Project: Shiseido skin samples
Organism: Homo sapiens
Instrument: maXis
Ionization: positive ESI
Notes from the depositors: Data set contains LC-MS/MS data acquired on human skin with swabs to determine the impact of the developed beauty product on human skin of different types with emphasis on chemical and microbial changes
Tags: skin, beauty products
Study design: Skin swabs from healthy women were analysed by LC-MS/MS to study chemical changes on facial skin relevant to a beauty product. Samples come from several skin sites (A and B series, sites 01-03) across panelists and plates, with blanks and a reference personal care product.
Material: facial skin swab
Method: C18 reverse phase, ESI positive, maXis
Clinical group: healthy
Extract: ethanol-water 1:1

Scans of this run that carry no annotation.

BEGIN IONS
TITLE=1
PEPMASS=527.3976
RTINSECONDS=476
133.0872 2
243.1243 2
311.2947 7
430.8486 2
506.8116 3
512.7362 2
524.8386 2
525.3754 19
525.4352 3
527.3911 100
END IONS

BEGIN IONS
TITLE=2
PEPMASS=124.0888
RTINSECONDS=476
84.0435 7
124.0867 100
END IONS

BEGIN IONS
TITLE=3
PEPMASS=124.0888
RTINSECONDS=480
93.0574 6
124.0871 100
END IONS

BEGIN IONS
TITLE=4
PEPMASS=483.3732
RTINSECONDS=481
165.0978 24
191.1246 19
203.0908 21
250.0507 20
361.8780 33
391.1880 21
450.7515 24
465.3481 28
480.9911 26
481.3572 100
END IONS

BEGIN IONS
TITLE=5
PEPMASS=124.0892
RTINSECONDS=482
124.0091 8
124.0408 12
124.0880 100
124.3543 3
END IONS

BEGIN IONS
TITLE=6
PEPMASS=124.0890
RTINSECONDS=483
123.0918 19
124.0883 100
END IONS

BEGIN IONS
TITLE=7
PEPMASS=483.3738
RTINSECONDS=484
172.0969 3
295.0692 2
297.0993 2
312.1832 3
366.8234 2
438.8411 2
466.3601 3
481.3594 6
481.4623 2
483.3671 100
END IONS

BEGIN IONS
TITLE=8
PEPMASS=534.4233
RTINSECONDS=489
107.0918 39
142.0857 35
265.2402 38
281.2552 38
283.2887 34
286.1987 100
316.2191 46
329.0902 57
335.2913 40
447.7307 35
END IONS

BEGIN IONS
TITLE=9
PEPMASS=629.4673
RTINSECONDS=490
189.1136 25
200.0889 21
221.1346 30
254.1352 22
260.0910 23
311.2904 43
333.1908 23
336.2539 27
513.4136 21
627.4362 100
END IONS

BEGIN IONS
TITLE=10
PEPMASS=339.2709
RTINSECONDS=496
98.9827 66
201.8695 100
261.9133 49
272.9023 29
END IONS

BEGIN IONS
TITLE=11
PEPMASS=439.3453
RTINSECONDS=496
163.0122 21
178.1250 20
308.2184 18
324.8107 24
340.8451 36
341.2461 22
380.4113 18
395.2557 30
412.8499 25
439.3461 100
END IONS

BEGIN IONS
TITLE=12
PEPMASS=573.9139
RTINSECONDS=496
89.0620 100
184.1475 74
211.0914 85
365.2745 59
384.4001 62
419.2130 53
537.4992 58
570.4631 65
571.4301 95
571.5048 56
END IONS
